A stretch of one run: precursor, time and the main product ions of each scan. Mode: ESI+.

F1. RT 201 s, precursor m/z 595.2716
> 25 %:
207.1148 235.1082
5–25 %:
120.0830 155.0851 162.0940 173.0544 189.1247 207.0778 208.1162 212.1392 230.1400 233.1293 244.0958 274.1199 292.1294 320.1192 343.1605 407.1583
≤ 5 %:
187.0704 215.1403 229.1177 460.1792

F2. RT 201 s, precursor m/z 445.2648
> 25 %:
148.0651 157.1338 185.1285 187.1079 199.1816 201.1242 215.1396 259.1287 261.1447 271.0593
5–25 %:
120.0861 129.1068 130.0579 136.0714 173.1269 183.1133 199.1552 201.1015 213.1622 216.1085 227.1799 235.1130

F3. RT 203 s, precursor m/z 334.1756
> 25 %:
173.1311 255.0656 263.1389
5–25 %:
101.0720 120.0866 128.1037 129.0674 129.1068 137.0275 141.1093 156.0832 166.0834 169.1344 174.1365 187.1084 187.1461 199.0816 217.1302 233.1585 234.1530 256.0665 264.1437

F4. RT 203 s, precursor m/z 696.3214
> 25 %:
120.0842 189.0875 189.1233 318.1414 320.1238 391.1583 508.2211
5–25 %:
161.0951 171.0781 173.0593 187.0741 205.0989 207.1063 216.0955 235.1055 244.0932 321.1251 362.1729 407.1446 490.1967 561.2351 696.3136

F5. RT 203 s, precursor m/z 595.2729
> 25 %:
207.1143 235.1100
5–25 %:
120.0825 121.0870 129.1071 159.0797 162.0941 173.0616 189.1230 201.1271 208.1176 215.1440 216.0997 244.0831 261.1111 262.1443 279.1340 292.1272 293.1537 320.1265 361.1518 407.1539

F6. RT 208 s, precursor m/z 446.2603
> 25 %:
129.1052 132.1064 186.1230 187.1090 187.1458 197.1325 201.1219 214.1190 215.1388 233.1512 243.1286 258.1478 271.0655 315.1701
5–25 %:
157.1355 169.0962 173.0970 173.1269 183.1160 185.1325 185.1670 297.1541

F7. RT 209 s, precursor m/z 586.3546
> 25 %:
200.1410 228.1367 341.2197
5–25 %:
126.0226 129.1057 136.0788 147.0808 155.1251 183.1155 185.1676 201.1168 201.1453 212.1449 213.1573 227.1786 229.1392 246.1257 246.1470 328.2188 342.2177 355.2531 480.2775

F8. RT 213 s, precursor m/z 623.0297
> 25 %:
477.9896 540.0076 558.0142 623.0327
5–25 %:
125.9968 269.9389 287.9474 289.9451 291.9385 331.9519 351.9594 352.9450 353.9557 373.9634 393.9714 413.9752 415.9734 455.9863 457.9844 475.9955 541.0098 559.0255

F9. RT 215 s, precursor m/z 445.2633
> 25 %:
129.1057 132.1043 136.0759 157.1355 173.0906 185.1315 197.1297 201.0901 243.1331
5–25 %:
120.0830 130.0885 143.1223 155.0873 185.1663 187.1105 202.0864 213.0934 215.1362 225.1281 244.1426 261.1400 280.1123

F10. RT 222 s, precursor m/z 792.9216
> 25 %:
462.2649 463.2705 500.2149
5–25 %:
337.2498 464.2691 480.2767 481.2788 501.2170 518.2267
≤ 5 %:
126.0245 161.1357 208.0645 319.2393 338.2567 380.1845 498.2867 502.2187 516.3010 519.2286

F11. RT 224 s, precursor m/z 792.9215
> 25 %:
462.2654 463.2684 500.2144
5–25 %:
337.2524 464.2718 480.2794 481.2793 498.2883 501.2137 518.2231
≤ 5 %:
126.0254 208.0642 274.1824 319.2408 338.2526 380.1851 502.2165 519.2254 554.2446

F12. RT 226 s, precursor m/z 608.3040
> 25 %:
120.0837 207.1157 320.1219
5–25 %:
121.0884 141.0676 159.0787 172.0725 205.0993 211.0729 212.0939 229.1209 235.1098 240.1355 246.1485 288.1325 292.1317 303.1721 319.1386 450.2342 478.1989 554.2446 586.2281

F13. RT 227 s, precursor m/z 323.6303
> 25 %:
129.1057 136.0785 147.1133 240.1385 244.1675
5–25 %:
102.0639 110.0738 120.0867 129.0689 130.0532 130.0882 130.1077 147.0419 175.1126 204.0872 222.1164 226.1562 230.1429 240.1014 241.0829 244.1405 309.1313

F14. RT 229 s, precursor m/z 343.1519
> 25 %:
120.0837 175.1223 186.0979 187.1153 187.1461 255.1123 272.1335
5–25 %:
112.0917 114.0713 129.1057 130.0927 136.0814 147.1165 158.0912 184.0695 203.1203 211.1554 229.1391 229.1582 244.1517 244.1696 327.1770

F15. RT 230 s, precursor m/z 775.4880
> 25 %:
260.1967 462.2661
5–25 %:
147.1162 261.1991 337.2504 463.2678 480.2777
≤ 5 %:
126.0239 129.1056 199.1516 208.0644 242.1852 243.1758 319.2440 338.2576 382.2047 464.2668

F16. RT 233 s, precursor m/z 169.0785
> 25 %:
169.0782
5–25 %:
115.0576 142.0669
≤ 5 %:
116.0597 140.0494 141.0605 143.0752 160.0781 167.0592

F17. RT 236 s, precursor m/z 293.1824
> 25 %:
129.1056 201.1244 229.1563
5–25 %:
139.0905 141.1053 156.1053 157.1095 166.0902 181.1004 183.1167 183.1518 202.1286 209.1317 211.1563 225.1260 226.1572 228.1829 230.1568 252.1737 255.1938 256.1793
≤ 5 %:
126.0245

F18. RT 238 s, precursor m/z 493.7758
> 25 %:
126.0256 157.1367 175.1176 185.1306 208.0641 227.1454 333.2191 335.2349 351.2335 353.2488 460.2489 476.2460 478.2586
5–25 %:
157.1093 159.1201 171.1162 197.1354 211.1492 352.2328 369.2456 454.2764 461.2536

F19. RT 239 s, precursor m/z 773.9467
> 25 %:
462.2657 463.2694 480.2766 498.2869
5–25 %:
337.2511 464.2674 481.2808 499.2913 516.2975
≤ 5 %:
319.2408 338.2552 465.2695 482.2766 500.2856 517.3014

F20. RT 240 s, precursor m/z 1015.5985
> 25 %:
462.2654 463.2699 480.2770
5–25 %:
337.2522 464.2718 481.2790 498.2859 499.2898 516.3019
≤ 5 %:
126.0258 319.2411 338.2551 465.2781 482.2788 517.3065

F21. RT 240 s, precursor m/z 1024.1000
> 25 %:
462.2659 480.2764 481.2809 498.2870 499.2914 516.2978
5–25 %:
337.2515 463.2708 464.2691 482.2801 500.2884 517.3021 518.2985 1013.5840 1014.5880 1015.5920
≤ 5 %:
483.2816 995.5796 1016.5991

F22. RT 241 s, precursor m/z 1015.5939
> 25 %:
462.2659 463.2699 464.2799 480.2758 498.2863
5–25 %:
337.2517 465.2831 481.2796 482.2854 499.2922 516.2978
≤ 5 %:
126.0249 208.0658 319.2407 338.2551 466.2816 483.2912 500.2921 517.3023

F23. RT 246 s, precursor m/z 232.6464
> 25 %:
126.0243
5–25 %:
95.0891 105.0728 107.0893 108.0146 109.1056 119.0887 121.1048 131.0881 133.1041 135.1195 143.0891 145.1053 147.1192 157.1042 159.1183 161.1335 173.1343 185.1355 187.1490 199.1503 201.1647

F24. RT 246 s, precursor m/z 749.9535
> 25 %:
464.2807 465.2836
5–25 %:
466.2820 482.2912
≤ 5 %:
201.1644 339.2657 483.2950 500.3017

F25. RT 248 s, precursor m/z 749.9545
> 25 %:
464.2805 465.2844
5–25 %:
466.2825 482.2925
≤ 5 %:
208.0655 339.2663 483.2944 500.3006

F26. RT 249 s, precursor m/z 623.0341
> 25 %:
475.9947 477.9889 540.0079 558.0143 623.0305
5–25 %:
287.9443 289.9474 290.9260 331.9538 351.9558 353.9561 393.9690 413.9787 415.9732 455.9886 457.9819 478.9794 541.0106
≤ 5 %:
291.9409 311.9483 329.9574 395.9654

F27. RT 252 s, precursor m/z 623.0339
> 25 %:
477.9878 540.0059 558.0193 623.0306
5–25 %:
331.9522 351.9624 373.9626 393.9687 413.9765 415.9746 455.9873 457.9788 475.9929 478.9854 541.0095
≤ 5 %:
245.9391 269.9318 289.9477 290.9319 333.9509 352.9445 371.9723

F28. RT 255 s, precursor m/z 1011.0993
> 25 %:
464.2811 465.2825 482.2903 522.2850
5–25 %:
462.2658 466.2921 483.2933 500.3015 504.2661 523.2888 524.2843 999.5880
≤ 5 %:
480.2731 484.2887 486.2639 498.2945 501.3053 505.2728 522.1245 1000.6023 1001.6209

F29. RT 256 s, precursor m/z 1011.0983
> 25 %:
464.2809 465.2853 482.2929 522.2870 523.2904
5–25 %:
466.2821 480.2794 483.2969 484.2930 500.3036 501.3166 504.2740 524.2840 999.6035 1000.6002
≤ 5 %:
462.2699 486.2624 498.2873 506.2830 516.2943 522.1578 1001.6091

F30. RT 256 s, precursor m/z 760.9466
> 25 %:
464.2811 465.2873 522.2822
5–25 %:
466.2772 482.2914 483.2975 486.2656 487.2695 504.2760 505.2777 523.2814 524.2974
≤ 5 %:
148.0103 337.2484 339.2656 462.2638 463.2695 467.2772 488.2653 500.2975 504.1920 522.1745

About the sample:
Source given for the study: animalia
Instrument: maXis
Preparation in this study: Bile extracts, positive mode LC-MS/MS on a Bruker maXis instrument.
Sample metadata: method: positive mode LC-MS/MS, maXis; material: bile
Study: Bile Extracts from over 1600 animals Positive mode
